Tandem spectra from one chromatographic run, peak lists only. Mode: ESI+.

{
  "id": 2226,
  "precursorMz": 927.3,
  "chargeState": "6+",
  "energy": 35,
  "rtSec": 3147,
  "productMz": [1201.4, 903.9, 1144.6, 1138.5, 858.5, 1196.9, 1008.9, 780.1, 1182.1, 968.9, 914.1, 900.2, 1179.5, 957.7, 972.9, 1110.9, 996.6, 1129.9, 891.5, 910.5, 1220.5, 1048.4, 762.1, 1158.3, 379.9, 1014.9, 909.7, 1047.6],
  "rel": [100, 56, 49, 41, 39, 34, 30, 29, 28, 24, 24, 24, 23, 22, 21, 21, 19, 19, 18, 18, 17, 16, 16, 16, 15, 15, 15, 15]
}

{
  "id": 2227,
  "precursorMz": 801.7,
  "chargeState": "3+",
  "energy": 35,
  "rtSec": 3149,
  "productMz": [1115.4, 968.1, 469.5, 724.0, 939.4, 784.2, 904.1, 1041.5, 597.5, 1106.0, 1042.2, 785.2, 959.2, 783.3, 548.1, 676.4, 895.1, 1106.7, 1114.8, 580.4, 604.6, 792.4, 748.5, 633.1, 1116.7, 1196.7, 968.8, 755.0],
  "rel": [100, 25, 17, 14, 13, 13, 13, 11, 11, 10, 9, 8, 8, 7, 7, 6, 6, 6, 5, 5, 5, 5, 4, 4, 4, 4, 4, 4]
}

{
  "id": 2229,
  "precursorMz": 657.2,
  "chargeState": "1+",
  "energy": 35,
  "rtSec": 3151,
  "productMz": [366.1, 204.1, 639.1, 274.1, 292.3, 598.1, 638.2, 639.8, 621.0, 647.6, 291.6, 597.1, 613.5, 542.5, 627.2, 543.3, 611.0, 604.8, 186.2, 438.8, 520.1, 644.8, 636.9, 525.8, 640.7, 599.0, 629.3, 562.9],
  "rel": [100, 37, 21, 17, 8, 7, 6, 6, 6, 6, 5, 5, 5, 5, 5, 4, 4, 4, 3, 3, 3, 3, 3, 2, 2, 2, 2, 2]
}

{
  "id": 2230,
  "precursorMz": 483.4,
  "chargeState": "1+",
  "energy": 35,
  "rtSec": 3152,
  "productMz": [465.0, 389.2, 175.0, 233.2, 466.2, 424.9, 423.8, 232.5, 447.0, 369.2, 291.0, 390.1, 463.0, 437.1, 439.1, 395.1, 347.1, 309.1, 434.7, 453.0, 407.5, 369.9, 349.0, 406.6, 409.4, 386.3, 455.5, 422.7],
  "rel": [100, 31, 24, 18, 18, 17, 17, 17, 15, 15, 15, 15, 14, 13, 10, 7, 6, 6, 6, 6, 5, 5, 5, 5, 5, 5, 5, 5]
}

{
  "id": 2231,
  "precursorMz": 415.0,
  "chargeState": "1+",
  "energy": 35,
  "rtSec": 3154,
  "productMz": [327.1, 396.9, 321.0, 396.0, 344.4, 345.1, 399.2],
  "rel": [100, 15, 6, 6, 5, 4, 3]
}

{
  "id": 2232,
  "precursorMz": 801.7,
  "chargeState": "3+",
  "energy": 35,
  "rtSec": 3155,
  "productMz": [1115.0, 1115.6, 968.3, 1041.9, 469.4, 903.9, 723.9, 790.1, 597.4, 733.1, 939.7, 783.4, 322.3, 1107.2, 604.9, 548.0, 895.4, 710.2, 1033.1, 784.1, 756.2, 1106.4, 782.3, 904.7, 687.3, 580.3, 940.6, 959.1],
  "rel": [100, 79, 78, 59, 45, 42, 36, 32, 26, 25, 21, 19, 19, 18, 16, 15, 15, 15, 14, 14, 14, 13, 13, 13, 11, 11, 10, 10]
}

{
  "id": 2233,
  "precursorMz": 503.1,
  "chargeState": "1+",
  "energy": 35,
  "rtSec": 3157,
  "productMz": [281.0, 415.2, 485.1, 341.1, 221.1, 389.0, 484.4, 388.2, 298.3, 409.1, 443.9, 459.0, 265.1, 466.6, 483.0, 442.9, 385.5, 457.0, 475.1, 299.0, 461.3],
  "rel": [100, 32, 27, 11, 8, 8, 8, 6, 5, 5, 5, 5, 3, 3, 3, 3, 3, 3, 2, 2, 2]
}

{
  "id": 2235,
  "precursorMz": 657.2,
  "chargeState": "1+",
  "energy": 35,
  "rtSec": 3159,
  "productMz": [366.2, 204.0, 292.1, 639.2, 274.1, 543.0, 638.6, 598.1, 637.5, 621.1, 612.4, 614.1, 619.6, 611.1, 563.0, 593.8, 623.1, 645.2, 521.4, 544.0, 616.5, 618.6, 597.4],
  "rel": [100, 38, 17, 17, 13, 10, 10, 9, 6, 4, 4, 3, 3, 3, 3, 3, 3, 3, 2, 2, 2, 2, 2]
}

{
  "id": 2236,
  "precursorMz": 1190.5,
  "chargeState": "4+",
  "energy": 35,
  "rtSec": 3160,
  "productMz": [1049.8, 1260.8, 1595.9, 1424.9, 1171.4, 894.6, 1119.5, 683.8, 1251.3, 1071.2, 975.7, 1092.3, 1513.4, 1605.9, 1007.2, 827.3, 1022.0, 1127.4, 1105.7, 1060.7, 1132.7, 1020.0, 1357.2, 1152.1, 1096.0, 1692.9, 1157.3, 1172.9],
  "rel": [100, 97, 95, 80, 79, 76, 63, 59, 58, 57, 51, 50, 48, 47, 46, 45, 44, 44, 43, 42, 41, 39, 38, 35, 34, 33, 32, 30]
}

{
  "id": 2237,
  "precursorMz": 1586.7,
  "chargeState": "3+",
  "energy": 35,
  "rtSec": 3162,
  "productMz": [1489.9, 1483.0, 1480.5, 917.8, 1554.5, 1107.0, 1564.4, 1331.1, 679.5, 1472.1, 1826.3],
  "rel": [100, 60, 49, 46, 41, 33, 30, 30, 19, 17, 8]
}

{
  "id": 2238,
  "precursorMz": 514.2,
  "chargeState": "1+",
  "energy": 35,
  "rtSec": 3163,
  "productMz": [328.2, 329.2, 344.3, 342.2, 496.0],
  "rel": [100, 22, 5, 4, 3]
}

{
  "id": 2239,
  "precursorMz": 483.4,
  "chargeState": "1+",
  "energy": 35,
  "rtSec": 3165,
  "productMz": [465.1, 466.1, 174.9, 389.1, 423.9, 232.6, 368.8, 436.9, 290.5, 441.9, 291.2, 447.0, 369.7, 463.1, 439.2, 409.3, 349.1, 448.0, 298.8, 390.2, 388.4, 473.9, 455.8, 250.6, 454.9, 158.9, 347.1, 395.0],
  "rel": [100, 30, 27, 20, 17, 16, 15, 15, 13, 12, 11, 11, 10, 10, 8, 7, 6, 6, 6, 6, 5, 5, 5, 5, 5, 5, 4, 4]
}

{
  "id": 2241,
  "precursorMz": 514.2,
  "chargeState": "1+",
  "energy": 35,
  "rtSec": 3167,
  "productMz": [328.2, 329.2, 344.3, 342.1, 343.3, 496.2, 455.0],
  "rel": [100, 19, 5, 3, 3, 3, 2]
}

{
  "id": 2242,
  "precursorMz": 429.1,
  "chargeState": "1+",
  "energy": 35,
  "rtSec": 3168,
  "productMz": [341.0, 358.6, 319.0, 411.1, 410.2, 369.1, 209.0],
  "rel": [100, 11, 7, 7, 3, 2, 2]
}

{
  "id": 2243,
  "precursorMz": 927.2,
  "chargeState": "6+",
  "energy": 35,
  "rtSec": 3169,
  "productMz": [903.6, 1201.3, 968.6, 1157.8, 904.3, 900.2, 882.8, 1048.4, 1138.7, 1008.6, 1234.1, 1179.5, 909.4, 1110.5, 1178.8, 1029.6, 906.8, 858.6, 854.4, 780.1, 996.7, 836.7, 812.7, 1243.1, 758.6, 957.8, 1122.1, 910.5],
  "rel": [100, 99, 96, 72, 67, 64, 63, 62, 55, 54, 54, 52, 47, 45, 42, 42, 40, 39, 39, 37, 36, 36, 36, 36, 35, 35, 34, 34]
}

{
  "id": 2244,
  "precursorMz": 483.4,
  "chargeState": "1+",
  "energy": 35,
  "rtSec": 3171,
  "productMz": [465.1, 233.0, 436.9, 369.0, 389.0, 175.1, 423.8, 463.1, 442.0, 466.2, 389.9, 346.8, 439.2, 290.5, 407.0, 397.1, 419.4, 483.0, 421.2, 174.5, 441.3, 438.1, 251.3, 424.7, 309.4, 447.3, 370.7, 386.2],
  "rel": [100, 22, 16, 15, 14, 13, 11, 11, 11, 10, 9, 8, 6, 6, 6, 6, 5, 5, 5, 5, 5, 4, 4, 4, 4, 4, 4, 3]
}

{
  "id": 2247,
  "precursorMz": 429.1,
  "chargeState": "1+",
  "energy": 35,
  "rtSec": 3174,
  "productMz": [341.0, 358.5, 411.0, 319.0, 410.2, 357.7, 208.9, 393.2],
  "rel": [100, 10, 7, 7, 3, 3, 2, 2]
}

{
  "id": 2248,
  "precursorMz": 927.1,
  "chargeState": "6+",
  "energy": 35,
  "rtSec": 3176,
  "productMz": [1179.6, 1182.3, 1048.1, 1129.6, 1178.2, 985.1, 1201.4, 903.7, 915.8, 1009.0, 1033.8, 900.6, 854.0, 957.6, 899.8, 813.2, 1004.1, 963.9, 904.4, 1015.7, 836.7, 882.4, 758.5, 1138.2, 1157.8, 909.4, 1062.2, 1121.3],
  "rel": [100, 85, 66, 59, 58, 56, 52, 46, 46, 44, 44, 43, 43, 42, 41, 37, 35, 31, 31, 31, 30, 29, 29, 29, 28, 28, 27, 26]
}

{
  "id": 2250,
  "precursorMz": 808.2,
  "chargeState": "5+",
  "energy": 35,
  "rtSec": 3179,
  "productMz": [948.0, 968.0, 939.6, 981.6, 935.8, 980.8, 941.9, 599.4, 845.6, 925.4, 790.4, 590.5, 550.1, 774.4, 749.1, 918.3, 791.4, 695.1, 771.1, 948.8, 930.5, 940.5, 743.8, 968.9, 907.2, 959.6, 884.8, 963.4],
  "rel": [100, 95, 73, 29, 26, 24, 22, 20, 18, 18, 18, 17, 15, 15, 14, 12, 12, 11, 11, 11, 11, 10, 10, 10, 9, 9, 9, 9]
}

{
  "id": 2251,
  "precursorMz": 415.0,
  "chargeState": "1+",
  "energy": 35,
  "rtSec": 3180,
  "productMz": [327.0, 397.1, 344.9, 396.3, 344.2, 321.1, 399.1, 354.9, 356.0],
  "rel": [100, 13, 8, 5, 4, 4, 3, 2, 2]
}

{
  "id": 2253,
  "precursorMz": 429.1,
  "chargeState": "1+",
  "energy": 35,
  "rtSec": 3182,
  "productMz": [341.1, 411.1, 358.2, 318.9, 358.9, 410.2],
  "rel": [100, 8, 6, 6, 4, 2]
}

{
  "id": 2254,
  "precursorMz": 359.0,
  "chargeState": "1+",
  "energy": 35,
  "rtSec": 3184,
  "productMz": [341.0, 270.0, 269.0, 327.1, 270.9, 313.3, 268.0, 317.7, 342.1, 315.2, 264.8],
  "rel": [100, 19, 17, 10, 6, 6, 5, 4, 4, 3, 3]
}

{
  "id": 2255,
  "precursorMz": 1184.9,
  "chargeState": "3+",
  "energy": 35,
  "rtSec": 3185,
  "productMz": [1606.0, 1253.2, 1049.6, 1244.0, 1089.9, 1505.3, 1050.9, 1607.0, 910.8, 1162.5, 1031.7, 1506.3, 965.6, 1166.7, 1011.4, 1432.3, 925.1, 1168.7, 1235.1, 1158.4, 1157.6, 918.2, 1380.3, 1152.1, 544.4, 1170.5, 1253.8, 1163.4],
  "rel": [100, 91, 77, 70, 44, 42, 40, 38, 32, 28, 26, 26, 25, 25, 23, 21, 21, 21, 20, 19, 19, 19, 19, 16, 16, 16, 16, 16]
}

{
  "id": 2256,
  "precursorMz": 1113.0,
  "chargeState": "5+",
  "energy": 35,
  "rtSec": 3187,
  "productMz": [1225.4, 959.1, 1045.4, 1196.8, 1178.5, 1090.1, 1144.8, 1277.6, 1437.9, 1428.9, 1146.8, 1085.6, 1171.2, 1166.2, 1043.6, 837.7, 1345.0, 1082.0, 1163.3, 1253.5, 1091.5, 797.2, 1308.3, 1173.5, 1221.2, 1249.2, 1195.8, 1332.6],
  "rel": [100, 91, 75, 75, 61, 54, 53, 52, 51, 49, 48, 48, 46, 45, 43, 42, 41, 40, 40, 39, 38, 36, 36, 35, 33, 32, 32, 31]
}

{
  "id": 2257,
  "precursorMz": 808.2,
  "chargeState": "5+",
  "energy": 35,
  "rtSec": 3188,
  "productMz": [968.0, 939.6, 980.9, 774.6, 947.7, 948.3, 851.7, 963.6, 974.9, 935.1, 771.1, 790.5, 959.0, 599.4, 1098.6, 693.9, 549.8, 859.2, 735.6, 796.5, 918.3, 930.8, 925.6, 889.7, 975.6, 868.8, 799.8, 783.0],
  "rel": [100, 85, 52, 48, 43, 33, 29, 26, 22, 22, 21, 17, 17, 15, 15, 15, 14, 13, 13, 12, 12, 11, 10, 10, 9, 9, 9, 9]
}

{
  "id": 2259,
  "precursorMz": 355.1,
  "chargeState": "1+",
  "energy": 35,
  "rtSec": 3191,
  "productMz": [267.0, 284.9, 337.1, 339.0, 269.1],
  "rel": [100, 12, 4, 4, 2]
}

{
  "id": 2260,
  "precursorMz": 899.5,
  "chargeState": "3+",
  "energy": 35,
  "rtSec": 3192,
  "productMz": [1114.7, 469.5, 1058.3, 1261.8, 1039.5, 859.5, 582.5, 924.5, 1188.0, 1253.3, 930.5, 1188.7, 829.5, 886.9, 1115.4, 881.8, 1179.2, 1041.6, 1105.9, 1049.4, 884.2, 907.3, 861.2, 820.8, 568.3, 841.6, 1044.2, 1000.6],
  "rel": [100, 87, 74, 69, 52, 46, 45, 45, 44, 38, 35, 31, 31, 29, 27, 24, 23, 23, 21, 21, 20, 20, 19, 18, 18, 17, 17, 16]
}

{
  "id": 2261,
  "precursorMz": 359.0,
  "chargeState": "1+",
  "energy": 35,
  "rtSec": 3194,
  "productMz": [341.0, 270.0, 269.0, 340.4, 327.0, 271.0, 317.0, 358.7, 342.1, 318.1, 268.0, 339.0, 315.3, 288.0, 287.1, 272.7, 300.1, 313.5, 265.1, 323.3, 321.5, 312.4, 303.0],
  "rel": [100, 25, 17, 16, 10, 7, 7, 6, 5, 5, 5, 5, 4, 4, 3, 3, 3, 3, 3, 3, 2, 2, 2]
}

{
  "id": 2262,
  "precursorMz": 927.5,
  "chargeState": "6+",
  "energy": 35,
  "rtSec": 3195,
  "productMz": [1048.0, 909.1, 964.2, 1178.5, 1047.3, 1196.9, 900.4, 1121.5, 767.1, 882.1, 758.5, 863.4, 905.2, 1129.5, 968.5, 1057.3, 883.0, 1033.9, 1156.6, 684.5, 1144.2, 891.1, 1243.1, 1008.9, 1179.4, 1233.2, 898.1, 1155.7],
  "rel": [100, 58, 55, 53, 43, 40, 35, 30, 29, 28, 26, 24, 24, 23, 23, 22, 21, 21, 21, 20, 20, 19, 19, 18, 17, 17, 17, 17]
}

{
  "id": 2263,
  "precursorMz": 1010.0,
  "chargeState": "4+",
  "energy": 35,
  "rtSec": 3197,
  "productMz": [1491.5, 943.5, 1298.5, 1398.9, 939.9, 995.0, 1492.4, 944.7, 872.5, 1197.4, 991.7, 1083.3, 1179.2, 1364.3, 1173.5, 1265.2, 1216.0, 1113.7, 936.3, 1242.9, 1464.1, 1482.1, 945.8, 1427.3, 1463.4, 873.6, 1139.5, 1232.3],
  "rel": [100, 91, 74, 74, 67, 63, 58, 57, 50, 50, 48, 47, 44, 44, 41, 39, 37, 34, 33, 32, 32, 31, 31, 29, 29, 27, 27, 27]
}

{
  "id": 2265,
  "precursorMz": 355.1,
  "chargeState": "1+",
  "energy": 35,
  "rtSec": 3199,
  "productMz": [267.0, 284.9, 336.9, 339.2],
  "rel": [100, 13, 5, 3]
}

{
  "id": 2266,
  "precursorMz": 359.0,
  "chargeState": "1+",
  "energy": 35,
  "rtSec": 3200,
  "productMz": [341.1, 269.1, 270.1, 340.5, 271.2, 267.9, 327.1, 318.0, 288.0, 286.9, 331.1, 343.1, 339.1, 342.3, 344.6, 305.0, 299.2, 313.4, 335.7, 265.0, 286.0, 315.3, 324.3, 300.1, 329.2, 273.0, 323.0, 245.2],
  "rel": [100, 30, 26, 22, 12, 12, 11, 7, 7, 6, 6, 5, 4, 3, 3, 3, 3, 2, 2, 2, 2, 2, 2, 2, 2, 2, 2, 2]
}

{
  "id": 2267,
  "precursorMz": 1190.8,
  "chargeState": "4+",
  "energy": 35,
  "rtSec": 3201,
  "productMz": [1643.4, 1049.8, 1724.6, 1441.0, 978.5, 1262.0, 1173.4, 1171.7, 1169.2, 983.7, 1261.1, 1379.9, 1964.4, 1458.6, 1366.5, 804.0, 982.7, 1065.6, 1252.0, 1378.5, 1607.1, 1272.2, 1490.9, 1050.5, 1314.6, 1163.8, 1476.3, 1368.6],
  "rel": [100, 54, 50, 48, 47, 46, 45, 41, 41, 40, 40, 37, 36, 35, 33, 32, 32, 32, 31, 31, 30, 30, 30, 29, 29, 28, 28, 27]
}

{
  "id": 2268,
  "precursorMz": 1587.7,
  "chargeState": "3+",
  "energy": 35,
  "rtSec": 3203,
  "productMz": [1724.6, 1558.3, 1417.6, 791.6, 600.6, 718.3, 1999.2, 1721.8, 1068.7, 1432.8, 1336.7, 1385.4, 1321.6, 1917.9, 594.7],
  "rel": [100, 28, 24, 17, 13, 11, 10, 10, 9, 8, 6, 5, 4, 4, 4]
}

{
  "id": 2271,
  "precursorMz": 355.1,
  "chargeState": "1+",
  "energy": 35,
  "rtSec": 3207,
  "productMz": [267.0, 284.8, 339.1, 337.1, 269.0],
  "rel": [100, 14, 6, 3, 2]
}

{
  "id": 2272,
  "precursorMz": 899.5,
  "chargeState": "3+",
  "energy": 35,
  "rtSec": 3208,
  "productMz": [1114.8, 469.4, 1058.4, 1261.9, 1188.0, 829.7, 930.6, 884.2, 887.3, 924.8, 839.8, 881.3, 1039.5, 582.5, 1065.1, 1001.1, 859.3, 926.4, 878.0, 322.3, 728.2, 1188.7, 1040.5, 879.4, 818.3, 878.8, 907.4, 1086.8],
  "rel": [100, 79, 47, 46, 39, 36, 29, 29, 27, 22, 22, 20, 20, 20, 19, 19, 17, 17, 17, 16, 16, 16, 16, 15, 15, 15, 15, 14]
}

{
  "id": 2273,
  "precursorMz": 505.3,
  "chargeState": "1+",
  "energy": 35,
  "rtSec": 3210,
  "productMz": [487.1, 283.2, 281.0, 417.1, 447.3, 445.7, 282.0, 391.1, 469.1, 369.1, 489.0, 485.1, 488.2, 461.2, 371.1, 412.2, 389.1, 411.0, 348.5, 485.9, 421.1, 361.1, 343.0, 460.0, 429.5, 415.1, 431.0, 409.0],
  "rel": [100, 61, 41, 23, 23, 23, 20, 17, 17, 11, 11, 11, 10, 10, 9, 8, 8, 8, 8, 7, 7, 7, 6, 6, 6, 6, 6, 5]
}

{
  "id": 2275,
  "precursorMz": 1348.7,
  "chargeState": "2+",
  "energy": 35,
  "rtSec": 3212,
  "productMz": [1692.5, 1657.9, 1301.7, 1318.9, 930.4, 1774.0, 1838.1, 1886.8, 1174.8, 1767.1, 1268.7, 1658.6, 1022.2, 1284.0, 1326.6, 1085.5, 715.5, 1259.3, 538.8, 1235.4, 1317.5, 1331.8, 1330.7, 603.3, 748.8, 1313.7, 1303.8, 1898.6],
  "rel": [100, 87, 77, 33, 32, 31, 31, 28, 24, 23, 21, 21, 19, 19, 17, 16, 16, 15, 15, 14, 14, 14, 14, 13, 13, 13, 12, 12]
}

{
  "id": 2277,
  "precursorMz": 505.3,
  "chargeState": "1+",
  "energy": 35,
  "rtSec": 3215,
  "productMz": [487.0, 283.1, 281.0, 417.2, 282.1, 488.9, 485.2, 469.0, 488.1, 447.3, 446.0, 391.1, 495.7, 343.1, 461.2, 464.0, 449.0, 424.2, 411.2, 408.9, 371.4, 393.3, 298.8, 410.5, 401.1, 416.1, 341.3, 425.3],
  "rel": [100, 36, 28, 25, 19, 16, 14, 13, 13, 11, 11, 10, 9, 8, 7, 7, 7, 6, 6, 5, 5, 5, 5, 4, 4, 4, 4, 4]
}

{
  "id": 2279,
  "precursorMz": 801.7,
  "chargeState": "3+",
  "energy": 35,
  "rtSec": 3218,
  "productMz": [1115.1, 1115.7, 968.0, 1106.7, 469.5, 724.2, 1041.9, 790.1, 959.3, 597.5, 968.7, 939.5, 784.5, 742.8, 548.2, 904.2, 1033.3, 740.3, 919.8, 940.6, 322.3, 687.2, 783.5, 781.1, 667.5, 782.4, 718.7, 633.1],
  "rel": [100, 66, 48, 43, 42, 40, 39, 33, 33, 29, 28, 26, 25, 25, 23, 21, 19, 15, 14, 13, 13, 13, 13, 13, 13, 13, 12, 12]
}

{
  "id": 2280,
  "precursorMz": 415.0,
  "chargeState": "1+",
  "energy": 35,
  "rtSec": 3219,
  "productMz": [326.9, 397.2, 344.7, 396.4, 399.0, 300.9, 321.0],
  "rel": [100, 13, 12, 9, 4, 2, 2]
}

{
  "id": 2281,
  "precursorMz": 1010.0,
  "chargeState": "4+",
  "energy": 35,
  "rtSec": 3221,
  "productMz": [1298.2, 967.9, 943.5, 1491.6, 944.6, 994.9, 1102.7, 1265.2, 1492.5, 1548.2, 1203.4, 759.4, 1364.0, 1252.5, 1399.4, 948.1, 952.4, 873.7, 1216.0, 945.9, 1138.1, 1113.7, 1145.8, 851.4, 940.0, 1427.8, 882.6, 992.2],
  "rel": [100, 73, 66, 61, 54, 54, 36, 36, 31, 30, 28, 28, 27, 27, 25, 25, 24, 24, 24, 23, 23, 23, 23, 22, 22, 22, 22, 21]
}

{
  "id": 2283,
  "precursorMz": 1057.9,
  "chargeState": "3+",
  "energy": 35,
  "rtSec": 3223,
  "productMz": [1036.1, 1039.8, 1342.7, 1325.5, 1027.1, 1334.7, 1299.3, 1513.4, 950.6, 1472.9, 504.3, 1392.0, 1157.6, 617.5, 1176.7, 1075.2, 1339.4, 805.4, 1418.0, 1013.8, 1147.9, 862.0, 1151.8, 1610.0, 1530.2, 1449.7, 1299.9, 1195.9],
  "rel": [100, 87, 79, 75, 59, 52, 50, 50, 46, 43, 39, 38, 37, 36, 36, 36, 34, 30, 30, 30, 29, 29, 28, 28, 28, 26, 26, 24]
}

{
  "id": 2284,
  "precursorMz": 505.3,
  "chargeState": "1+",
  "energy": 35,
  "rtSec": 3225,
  "productMz": [487.2, 283.2, 281.1, 417.1, 445.9, 282.2, 447.3, 391.2, 371.3, 343.2, 459.1, 489.0, 464.1, 461.2, 485.2, 411.0, 448.5, 486.5, 369.0, 469.1, 429.2, 487.9, 300.8, 462.5, 403.3, 505.1, 329.4, 443.6],
  "rel": [100, 86, 58, 42, 34, 34, 29, 27, 22, 17, 17, 16, 15, 15, 15, 15, 14, 13, 13, 13, 12, 10, 10, 9, 9, 9, 8, 7]
}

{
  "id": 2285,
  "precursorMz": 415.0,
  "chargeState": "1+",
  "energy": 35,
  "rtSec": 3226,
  "productMz": [327.0, 397.1, 344.8, 396.4, 399.2, 344.0, 371.0, 321.2, 355.4, 395.5],
  "rel": [100, 14, 10, 6, 5, 3, 3, 3, 2, 2]
}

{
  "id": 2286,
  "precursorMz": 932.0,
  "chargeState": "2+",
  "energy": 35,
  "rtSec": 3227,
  "productMz": [914.5, 487.4, 1375.6, 951.8, 900.9, 896.5, 772.2, 912.4, 1073.9, 600.4, 955.3, 701.1, 1184.8, 919.3, 1376.6, 967.0, 1046.2, 1263.5, 917.2, 1262.8, 913.2, 554.2, 869.5, 911.2, 841.7, 1191.3, 965.6, 887.4],
  "rel": [100, 97, 80, 64, 63, 63, 57, 56, 49, 48, 43, 42, 41, 41, 39, 37, 36, 35, 35, 35, 35, 33, 31, 29, 29, 29, 29, 28]
}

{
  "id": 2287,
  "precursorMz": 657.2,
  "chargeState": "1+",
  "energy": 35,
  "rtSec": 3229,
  "productMz": [366.2, 638.6, 204.0, 598.0, 274.1, 639.5, 543.1, 292.1, 563.1, 636.9, 612.7, 521.0, 615.7, 621.0, 616.8, 630.5, 471.6, 640.3, 611.1, 655.5, 522.1, 648.4, 572.9, 656.9, 506.2, 575.0, 291.4, 514.0],
  "rel": [100, 75, 36, 34, 31, 29, 26, 15, 14, 14, 13, 12, 12, 12, 8, 8, 8, 8, 8, 7, 6, 6, 6, 5, 5, 5, 5, 5]
}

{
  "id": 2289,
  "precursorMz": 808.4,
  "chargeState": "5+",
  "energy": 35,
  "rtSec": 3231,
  "productMz": [947.9, 967.7, 939.4, 968.4, 940.1, 851.4, 963.2, 981.4, 918.7, 980.7, 942.0, 925.8, 925.2, 774.9, 974.9, 774.3, 599.2, 549.8, 788.2, 791.2, 771.1, 964.1, 935.4, 969.4, 787.4, 585.5, 936.1, 790.2],
  "rel": [100, 68, 51, 37, 36, 27, 25, 21, 19, 18, 18, 17, 16, 14, 13, 13, 13, 13, 12, 12, 11, 10, 10, 9, 9, 9, 8, 8]
}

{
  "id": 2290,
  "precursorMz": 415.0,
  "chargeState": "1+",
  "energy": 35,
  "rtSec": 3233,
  "productMz": [327.0, 344.7, 397.1, 396.4, 399.0, 320.9, 369.1, 379.2],
  "rel": [100, 11, 10, 8, 5, 4, 2, 2]
}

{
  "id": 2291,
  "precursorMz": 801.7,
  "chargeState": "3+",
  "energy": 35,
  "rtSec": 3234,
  "productMz": [1115.3, 968.2, 904.4, 1116.2, 1041.6, 784.3, 939.6, 469.5, 1042.2, 790.3, 548.0, 724.0, 597.4, 959.7, 969.3, 1107.0, 895.3, 1196.4, 632.8, 468.9, 676.9, 1178.7, 825.5, 470.4, 1179.8, 724.8, 733.2, 1106.2],
  "rel": [100, 52, 23, 20, 20, 19, 19, 19, 17, 16, 15, 14, 12, 9, 8, 7, 7, 6, 6, 6, 6, 6, 5, 5, 5, 5, 5, 4]
}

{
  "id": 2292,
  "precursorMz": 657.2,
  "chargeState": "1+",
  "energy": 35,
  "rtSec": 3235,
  "productMz": [639.0, 366.2, 204.0, 274.1, 598.0, 543.1, 292.0, 593.2, 611.4, 613.3, 603.8, 637.4, 597.2, 560.4, 298.2, 616.8, 626.2, 572.0, 561.1, 640.1, 524.5, 644.1, 486.4, 616.2, 563.0, 657.5, 631.1, 629.1],
  "rel": [100, 95, 26, 23, 22, 15, 14, 10, 10, 10, 9, 9, 9, 8, 7, 7, 6, 6, 6, 6, 5, 5, 5, 5, 5, 5, 4, 4]
}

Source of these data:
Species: Homo sapiens
Acquired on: Thermo LTQ XL
Sample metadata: method: gel loaded with 2ug_Protein; treatment: exercise on treadmill; fraction: gel slice F; material: sweat; chromatography: Reversed phase; Easy-Spray PepMap 50µm x 150µm, 100Å, 2µm
Dataset: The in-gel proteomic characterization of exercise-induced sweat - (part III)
